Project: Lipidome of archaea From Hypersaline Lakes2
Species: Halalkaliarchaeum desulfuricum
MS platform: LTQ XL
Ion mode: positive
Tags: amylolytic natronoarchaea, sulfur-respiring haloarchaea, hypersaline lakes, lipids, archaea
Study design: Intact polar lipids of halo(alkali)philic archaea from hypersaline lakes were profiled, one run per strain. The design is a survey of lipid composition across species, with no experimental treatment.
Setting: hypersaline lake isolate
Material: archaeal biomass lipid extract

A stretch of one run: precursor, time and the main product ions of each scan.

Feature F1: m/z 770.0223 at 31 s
221.1617 (32), 229.7379 (22), 251.8077 (25), 634.9421 (53), 635.7563 (27), 717.2545 (24), 751.5139 (22), 752.7133 (21), 760.2597 (100), 761.3077 (77)

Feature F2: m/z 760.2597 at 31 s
207.0584 (20), 273.8373 (22), 376.8322 (30), 398.8826 (26), 427.6849 (20), 516.2975 (24), 603.6808 (22), 635.2844 (100), 707.4048 (26), 752.2619 (29)

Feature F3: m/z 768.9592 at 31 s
177.1666 (46), 221.2387 (57), 377.8933 (43), 384.2559 (54), 385.4295 (51), 634.8973 (100), 635.6664 (94), 717.3480 (42), 739.3194 (53), 760.1602 (62)

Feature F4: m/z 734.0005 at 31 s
221.2480 (22), 251.8636 (22), 341.9141 (20), 363.8719 (23), 613.1418 (59), 703.2731 (25), 715.0301 (20), 715.9883 (25), 723.2159 (67), 725.2620 (100)

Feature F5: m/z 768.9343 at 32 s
177.1225 (30), 221.2397 (42), 385.4265 (27), 635.1155 (100), 717.5261 (30), 738.9326 (29), 739.8256 (35), 751.5833 (31), 760.0479 (38), 760.7897 (28)

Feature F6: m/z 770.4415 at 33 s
221.2143 (23), 229.7511 (17), 251.8051 (18), 265.2147 (19), 273.7111 (18), 356.0100 (17), 635.2057 (65), 739.4389 (24), 760.3062 (100), 761.2740 (95)

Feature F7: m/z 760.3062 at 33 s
229.7590 (26), 339.0082 (22), 376.9722 (23), 420.9032 (26), 494.1180 (27), 626.0959 (31), 635.0819 (100), 685.2364 (23), 717.2137 (28), 738.2529 (34)

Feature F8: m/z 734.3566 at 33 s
221.2144 (16), 273.8621 (14), 357.2697 (14), 613.1324 (49), 681.7968 (15), 715.9075 (18), 716.7538 (27), 723.0186 (32), 723.7618 (28), 725.2694 (100)

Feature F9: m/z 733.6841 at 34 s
221.2822 (29), 265.2212 (28), 357.2429 (26), 613.1043 (75), 715.0749 (35), 715.9874 (30), 716.6570 (29), 722.9653 (56), 723.8015 (45), 725.2106 (100)

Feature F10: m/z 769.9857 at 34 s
221.2202 (27), 273.7861 (21), 338.4165 (30), 384.3082 (51), 385.2806 (35), 635.1344 (73), 739.1382 (27), 752.2437 (22), 760.2731 (100), 761.2413 (67)

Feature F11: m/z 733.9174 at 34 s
221.0511 (26), 265.2560 (20), 341.9709 (27), 612.9058 (43), 613.6375 (36), 715.3502 (31), 716.3775 (37), 723.2990 (46), 724.9754 (100), 725.7957 (35)

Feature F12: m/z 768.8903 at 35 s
221.1024 (6), 338.4211 (45), 384.2964 (100), 385.2999 (21), 635.1724 (26), 717.2300 (7), 738.3425 (6), 739.3061 (5), 751.5790 (8), 760.1266 (8)

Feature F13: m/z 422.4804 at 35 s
239.2907 (51), 361.1519 (34), 363.2782 (15), 374.2401 (30), 375.3420 (33), 376.3153 (28), 377.3785 (36), 403.3462 (100), 405.3454 (37), 406.3983 (17)

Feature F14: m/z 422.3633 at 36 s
223.1140 (80), 239.2686 (95), 361.0565 (37), 363.2371 (64), 374.2631 (51), 402.2866 (43), 403.3734 (73), 404.4425 (100), 405.4504 (90), 420.4065 (71)

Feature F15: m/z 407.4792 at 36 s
360.3796 (100), 361.4062 (26), 362.4409 (4)

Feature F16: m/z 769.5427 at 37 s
384.2851 (100), 385.2707 (28), 386.2630 (3), 471.6503 (3), 634.8845 (2), 751.7303 (5), 752.7204 (3)

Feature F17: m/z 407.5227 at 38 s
360.3622 (100), 361.4077 (26), 362.4038 (4)

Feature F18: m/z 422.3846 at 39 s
239.2370 (76), 361.3225 (20), 363.1587 (22), 374.3438 (59), 375.3076 (72), 377.4161 (23), 385.4535 (22), 403.2829 (62), 404.4353 (100), 405.3088 (43)

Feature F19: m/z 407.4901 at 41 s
360.4245 (100), 361.4060 (24), 362.5236 (4)

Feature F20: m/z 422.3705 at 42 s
167.0993 (28), 239.2004 (100), 346.1071 (25), 374.3237 (66), 376.3679 (59), 378.6837 (25), 402.7658 (69), 404.3733 (28), 405.3628 (67), 420.4421 (60)

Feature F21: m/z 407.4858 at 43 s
360.4075 (100), 361.3926 (23), 362.4733 (3)

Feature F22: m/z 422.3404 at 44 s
149.1414 (31), 167.1678 (49), 223.2083 (33), 239.2054 (62), 285.2754 (32), 374.4025 (67), 375.2785 (25), 403.3349 (91), 405.4815 (72), 420.4285 (100)

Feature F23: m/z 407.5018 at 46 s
210.2573 (7), 221.2313 (5), 239.2153 (15), 264.2654 (6), 282.1770 (5), 317.1670 (6), 345.3122 (12), 358.4205 (6), 363.4306 (21), 405.8453 (100)

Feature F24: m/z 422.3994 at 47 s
353.3190 (23), 361.1288 (20), 363.2003 (21), 367.2771 (16), 378.3076 (37), 384.7913 (24), 385.7613 (23), 404.8307 (68), 405.6533 (53), 420.4384 (100)

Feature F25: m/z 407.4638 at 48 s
360.3753 (100), 361.3887 (28), 362.4058 (4)

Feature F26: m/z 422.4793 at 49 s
239.2635 (100), 363.1529 (26), 374.3609 (78), 375.2611 (28), 376.4281 (92), 377.3976 (38), 385.3461 (28), 403.3653 (100), 404.3435 (54), 405.3149 (45)

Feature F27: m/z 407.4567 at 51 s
210.2581 (26), 249.2822 (59), 363.4136 (42), 364.2278 (32), 365.3449 (48), 390.8084 (91), 405.3689 (100)

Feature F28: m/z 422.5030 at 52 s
239.2834 (100), 361.3949 (24), 363.3550 (28), 374.3562 (50), 376.3803 (73), 377.4040 (52), 402.4623 (39), 403.3126 (51), 404.2962 (47), 420.4842 (63)

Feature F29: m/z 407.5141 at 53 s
360.4228 (100)

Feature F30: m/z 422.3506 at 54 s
149.0958 (33), 223.1653 (34), 239.0845 (88), 361.2754 (55), 374.4542 (67), 402.4494 (80), 403.4692 (100), 404.3672 (37), 405.4034 (96), 420.4980 (63)

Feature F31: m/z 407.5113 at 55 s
360.3628 (100), 361.3902 (24), 362.4211 (3)

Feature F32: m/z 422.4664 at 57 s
179.1399 (21), 332.2267 (32), 360.3951 (21), 363.3905 (26), 374.4278 (32), 376.3473 (62), 404.4525 (46), 405.4534 (80), 406.4392 (20), 420.4057 (100)

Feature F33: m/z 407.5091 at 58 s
360.4390 (100), 361.4495 (22), 362.4095 (3)

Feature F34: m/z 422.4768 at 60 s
239.2726 (77), 332.4040 (46), 362.3191 (51), 374.4149 (32), 376.4273 (70), 377.1822 (35), 402.4529 (37), 403.4147 (80), 404.9588 (98), 420.3387 (100)

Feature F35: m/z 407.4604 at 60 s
360.3730 (100), 361.3879 (25), 362.3325 (4)

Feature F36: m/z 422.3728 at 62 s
239.2479 (100), 287.1023 (34), 360.2701 (24), 377.2188 (30), 381.1938 (30), 395.3372 (22), 403.4021 (99), 404.4508 (88), 405.3672 (61), 420.3383 (60)

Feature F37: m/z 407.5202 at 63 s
360.3481 (100), 361.4037 (24)

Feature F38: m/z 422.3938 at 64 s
239.2672 (60), 278.3344 (19), 360.6655 (35), 374.4531 (71), 376.3353 (76), 377.2263 (35), 403.3593 (73), 404.3321 (23), 405.2985 (63), 420.4603 (100)

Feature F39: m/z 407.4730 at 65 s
360.3893 (100), 361.3476 (22), 362.4914 (3)

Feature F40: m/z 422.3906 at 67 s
223.1621 (20), 239.2953 (81), 332.3380 (29), 355.1391 (17), 374.3346 (61), 402.4102 (44), 403.3875 (100), 404.3757 (45), 405.3701 (45), 420.3560 (44)

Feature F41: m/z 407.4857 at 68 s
360.4029 (100), 361.3622 (24), 362.3797 (4)

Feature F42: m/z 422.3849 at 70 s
149.1740 (22), 239.2027 (64), 361.1601 (20), 375.6643 (23), 376.8620 (68), 384.9996 (16), 402.4887 (30), 404.6818 (25), 405.3908 (46), 420.3576 (100)

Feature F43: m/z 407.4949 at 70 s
360.4214 (100), 361.4875 (25), 362.5563 (3)

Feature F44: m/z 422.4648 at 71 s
167.1142 (24), 239.2015 (47), 353.3162 (40), 361.3556 (40), 376.4412 (60), 402.3780 (57), 403.3965 (100), 404.4622 (30), 405.4455 (56), 420.4781 (90)

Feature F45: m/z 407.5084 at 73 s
360.3557 (100), 361.3527 (23), 362.3460 (3)

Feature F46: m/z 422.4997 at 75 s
223.1940 (36), 239.1915 (68), 360.2209 (31), 361.1842 (28), 376.3917 (38), 377.2421 (32), 403.3221 (100), 404.3344 (46), 405.2774 (29), 420.4283 (88)

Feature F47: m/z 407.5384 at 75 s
360.4073 (100), 361.3920 (23), 362.4228 (3)

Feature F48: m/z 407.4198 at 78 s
360.3650 (100), 361.4094 (24), 362.4439 (3)

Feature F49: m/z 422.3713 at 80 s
235.2500 (35), 239.2464 (100), 361.2434 (36), 374.3908 (66), 376.3437 (60), 402.3544 (44), 403.4629 (62), 404.4262 (64), 405.4629 (90), 420.4649 (100)

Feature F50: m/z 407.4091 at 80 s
360.4427 (100), 361.4611 (22), 362.5160 (3)

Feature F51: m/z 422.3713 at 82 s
239.1420 (54), 363.3540 (45), 374.3839 (93), 375.3838 (39), 376.3379 (60), 387.1472 (36), 402.4085 (75), 403.3164 (100), 404.3282 (37), 420.3492 (91)

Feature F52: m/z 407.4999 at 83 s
360.4318 (100), 361.4812 (26), 362.5181 (2)

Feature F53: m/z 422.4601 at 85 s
239.2672 (68), 360.9777 (19), 376.3614 (30), 377.1330 (27), 384.9408 (21), 402.3344 (38), 403.3805 (100), 404.3363 (25), 405.4345 (47), 420.4412 (92)

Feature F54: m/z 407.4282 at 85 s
360.4251 (100), 361.4312 (27)

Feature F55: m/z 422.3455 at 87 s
239.1634 (60), 353.1237 (17), 362.2318 (41), 374.3528 (44), 375.0791 (25), 376.3793 (100), 402.3781 (58), 403.2823 (65), 404.3177 (26), 405.3481 (65)

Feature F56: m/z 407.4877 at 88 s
360.3948 (100), 361.4195 (24), 362.4297 (5)

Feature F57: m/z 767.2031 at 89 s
383.8043 (11), 384.4181 (100), 495.6068 (2), 751.7449 (3)

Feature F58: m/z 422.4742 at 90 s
239.2533 (95), 352.9869 (50), 361.4314 (50), 362.2062 (33), 363.4211 (25), 374.4575 (84), 402.3736 (45), 403.4224 (100), 405.4686 (63), 406.6739 (52)

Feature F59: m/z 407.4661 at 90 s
360.4044 (100), 361.4106 (24), 362.4438 (2)

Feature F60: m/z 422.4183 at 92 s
239.2184 (44), 361.2772 (24), 375.1252 (40), 376.4074 (55), 377.2884 (33), 402.7644 (100), 403.4955 (73), 404.4450 (30), 405.3305 (41), 420.3588 (85)

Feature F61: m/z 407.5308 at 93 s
360.3770 (100), 361.3944 (27), 362.3719 (3)

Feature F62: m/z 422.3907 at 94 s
223.0947 (20), 239.1683 (100), 352.7718 (19), 374.4030 (27), 376.4655 (64), 377.2409 (25), 378.3720 (21), 404.3327 (24), 405.4342 (59), 420.3749 (89)

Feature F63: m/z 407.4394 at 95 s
360.3831 (100), 361.3962 (23)

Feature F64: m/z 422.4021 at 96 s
223.2683 (25), 361.3182 (24), 363.2986 (18), 374.4483 (38), 375.3998 (38), 380.1907 (17), 402.4474 (32), 403.4065 (100), 405.2542 (19), 420.3297 (83)

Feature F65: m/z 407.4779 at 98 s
360.3482 (100), 361.4019 (24), 362.3789 (3)

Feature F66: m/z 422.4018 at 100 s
239.2628 (69), 287.2221 (23), 374.3370 (64), 376.2488 (100), 377.2604 (28), 402.3482 (24), 403.3878 (69), 404.3699 (41), 405.2725 (51), 420.4518 (72)

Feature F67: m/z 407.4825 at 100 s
360.4200 (100), 361.3984 (29), 362.3635 (4)

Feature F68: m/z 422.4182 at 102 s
167.0074 (27), 332.4013 (45), 352.8370 (32), 374.4532 (50), 376.3683 (34), 377.2754 (50), 402.3257 (62), 404.4889 (27), 405.2791 (51), 420.4898 (100)

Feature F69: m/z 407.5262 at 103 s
360.3465 (100), 361.3955 (26)

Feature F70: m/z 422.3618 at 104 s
239.1052 (77), 333.6655 (22), 353.3606 (29), 361.2309 (16), 376.3369 (47), 377.3893 (41), 402.7365 (80), 403.4972 (62), 404.6660 (100), 420.4990 (84)

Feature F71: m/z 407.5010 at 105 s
271.1414 (13), 280.1291 (7), 347.1095 (15), 351.2013 (9), 388.7811 (9), 405.3650 (19), 407.5021 (100)

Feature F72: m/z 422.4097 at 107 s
239.2799 (65), 353.2580 (43), 374.4208 (74), 375.6957 (46), 376.4350 (83), 377.4294 (38), 402.9563 (100), 403.9304 (56), 405.1932 (65), 420.4359 (75)

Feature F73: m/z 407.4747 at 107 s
360.4348 (100), 362.4447 (2)

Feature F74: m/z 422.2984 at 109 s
107.0328 (20), 223.2307 (31), 239.1731 (100), 361.2361 (30), 363.2775 (28), 376.4508 (88), 378.2723 (24), 404.4863 (64), 405.3696 (57), 420.4302 (70)

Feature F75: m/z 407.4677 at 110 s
360.3568 (100), 361.3405 (28), 362.3799 (3)

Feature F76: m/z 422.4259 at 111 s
239.2566 (67), 353.1320 (37), 360.3619 (30), 361.2113 (37), 374.4286 (55), 375.3718 (45), 376.4379 (53), 377.3003 (64), 403.4541 (100), 405.2868 (50)

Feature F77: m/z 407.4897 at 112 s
360.3853 (100), 361.4041 (24), 362.3600 (3)

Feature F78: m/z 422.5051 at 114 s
239.2586 (58), 332.3555 (62), 363.3033 (35), 376.4265 (67), 377.1166 (29), 384.8280 (37), 402.4011 (42), 404.7769 (69), 406.4713 (38), 420.3185 (100)

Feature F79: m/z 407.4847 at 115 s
360.3855 (100), 361.4420 (27)

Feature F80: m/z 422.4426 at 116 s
239.2628 (92), 353.1519 (55), 362.2174 (36), 375.4502 (56), 376.3513 (71), 377.1472 (59), 402.4365 (67), 403.3688 (100), 404.3473 (30), 405.1870 (62)

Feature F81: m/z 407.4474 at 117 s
360.3874 (100), 362.4189 (2)

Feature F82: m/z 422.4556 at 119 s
239.2986 (94), 353.3198 (35), 361.1532 (28), 363.2874 (30), 374.4630 (87), 375.3997 (27), 402.3150 (69), 404.7508 (52), 405.7613 (37), 420.4037 (100)

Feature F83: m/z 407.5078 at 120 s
360.3494 (100), 361.3797 (24), 362.4377 (4)

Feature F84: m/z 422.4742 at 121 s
239.2868 (77), 374.3913 (68), 375.3215 (40), 376.3384 (78), 377.3687 (30), 402.6771 (54), 403.4328 (94), 404.8557 (81), 405.6764 (38), 420.4933 (100)

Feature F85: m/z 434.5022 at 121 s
239.1770 (4), 374.2755 (3), 375.3546 (3), 376.2533 (3), 388.4257 (100), 389.4408 (23), 414.9261 (8), 416.4693 (3), 417.5126 (2), 432.4734 (10)

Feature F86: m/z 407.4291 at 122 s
361.4099 (100), 362.4213 (12)

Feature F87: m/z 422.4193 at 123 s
239.2547 (65), 334.8704 (19), 363.3690 (38), 374.3206 (65), 376.3933 (72), 387.2416 (20), 402.3969 (43), 403.4591 (100), 404.2818 (60), 420.4570 (73)

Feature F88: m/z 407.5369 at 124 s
360.4186 (100), 361.3964 (27), 362.3970 (3)

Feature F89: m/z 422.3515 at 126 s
239.1836 (100), 332.3893 (45), 362.2636 (32), 363.3076 (64), 376.3643 (87), 385.0681 (32), 402.4140 (78), 403.3312 (89), 404.4673 (98), 405.4971 (53)

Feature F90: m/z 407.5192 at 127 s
361.4382 (100), 362.4274 (14), 363.2959 (2)

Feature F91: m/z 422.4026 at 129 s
167.1361 (23), 239.2416 (76), 285.0765 (30), 360.3036 (18), 374.4060 (94), 386.4602 (25), 387.3242 (27), 405.4091 (91), 406.4655 (20), 420.3094 (100)

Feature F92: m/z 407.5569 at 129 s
360.3927 (100), 361.4689 (25), 362.5045 (3)

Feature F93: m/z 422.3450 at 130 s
107.1134 (29), 149.1547 (39), 239.1430 (59), 374.3178 (58), 376.7138 (84), 377.4630 (39), 402.4211 (34), 403.3607 (100), 404.3095 (56), 405.3275 (70)

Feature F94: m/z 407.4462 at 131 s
360.4222 (100), 361.4409 (26), 362.5134 (3)

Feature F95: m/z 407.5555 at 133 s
360.4404 (100), 361.4821 (22), 362.4602 (3)

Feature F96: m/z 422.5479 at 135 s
267.2829 (18), 285.1744 (21), 361.2877 (22), 363.3487 (26), 376.4395 (50), 377.2869 (25), 402.3899 (31), 403.3554 (86), 405.1681 (100), 420.4243 (96)

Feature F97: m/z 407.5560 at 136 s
360.4268 (100)

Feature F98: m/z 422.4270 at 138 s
223.2463 (41), 239.1760 (81), 332.3550 (46), 374.4053 (62), 375.3853 (48), 377.2704 (39), 402.3145 (41), 403.3582 (100), 404.3766 (49), 405.3370 (99)

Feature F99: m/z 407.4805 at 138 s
360.4063 (100), 361.3522 (25), 362.4107 (3)

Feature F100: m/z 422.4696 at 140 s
167.0498 (33), 353.3359 (38), 361.1144 (47), 374.3209 (93), 375.2737 (50), 376.3720 (89), 377.1978 (49), 385.0192 (35), 406.3645 (37), 420.4212 (100)

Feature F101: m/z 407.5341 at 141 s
360.3971 (100), 362.4091 (2)

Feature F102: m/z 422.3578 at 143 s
167.0670 (70), 284.7233 (28), 363.0869 (32), 376.4613 (74), 378.3177 (26), 384.7226 (22), 402.7244 (86), 404.4198 (30), 405.1652 (60), 420.3693 (100)

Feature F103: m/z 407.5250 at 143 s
360.4106 (100), 362.3586 (2)

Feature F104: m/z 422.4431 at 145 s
239.2804 (96), 285.1687 (26), 353.2221 (24), 375.7615 (46), 377.2387 (36), 402.4380 (44), 403.4017 (100), 404.4208 (77), 405.4688 (45), 420.4273 (64)

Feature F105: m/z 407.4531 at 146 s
360.4251 (100), 361.3949 (27)

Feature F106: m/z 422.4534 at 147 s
167.0898 (47), 239.2649 (47), 332.2602 (28), 362.3229 (28), 375.4409 (25), 376.3773 (23), 402.4599 (55), 403.3394 (100), 404.4182 (67), 420.4503 (85)

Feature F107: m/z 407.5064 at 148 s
360.3732 (100), 361.3716 (26), 362.3902 (4)

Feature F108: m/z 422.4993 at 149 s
167.0488 (49), 239.2656 (76), 374.3495 (56), 376.3608 (59), 377.2127 (68), 387.1786 (23), 402.7139 (95), 403.4737 (89), 405.3594 (29), 420.3964 (100)

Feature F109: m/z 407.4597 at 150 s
360.4127 (100), 361.4764 (26), 362.5603 (2)

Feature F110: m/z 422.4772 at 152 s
149.1814 (25), 167.1546 (20), 239.2553 (35), 363.4434 (23), 374.4581 (35), 376.3851 (46), 377.3352 (22), 403.4158 (100), 405.4496 (50), 420.3830 (62)

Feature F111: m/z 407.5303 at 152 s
360.3565 (100), 361.3949 (25), 362.4029 (3)

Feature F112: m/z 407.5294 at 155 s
360.3730 (100), 361.3860 (22)

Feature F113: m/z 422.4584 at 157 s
223.1841 (50), 239.1822 (83), 336.8011 (23), 340.2944 (22), 353.2051 (26), 374.3775 (76), 375.4051 (20), 402.4468 (42), 405.2292 (69), 420.4828 (100)

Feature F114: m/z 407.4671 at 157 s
360.3654 (100), 361.3973 (24)

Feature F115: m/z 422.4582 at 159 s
239.2458 (50), 332.3206 (26), 361.2933 (20), 374.4569 (100), 375.4060 (27), 377.2716 (56), 388.1407 (20), 403.4484 (66), 405.4955 (36), 420.4149 (72)

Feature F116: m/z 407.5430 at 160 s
360.3672 (100), 361.4767 (23), 362.5240 (3)

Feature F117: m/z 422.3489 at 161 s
239.1511 (84), 284.9067 (25), 361.2511 (36), 363.2390 (28), 376.3603 (34), 377.1599 (36), 392.4420 (24), 402.4484 (79), 403.4510 (100), 405.4865 (59)

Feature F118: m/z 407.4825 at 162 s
360.3325 (100), 361.3543 (26), 362.4402 (4)
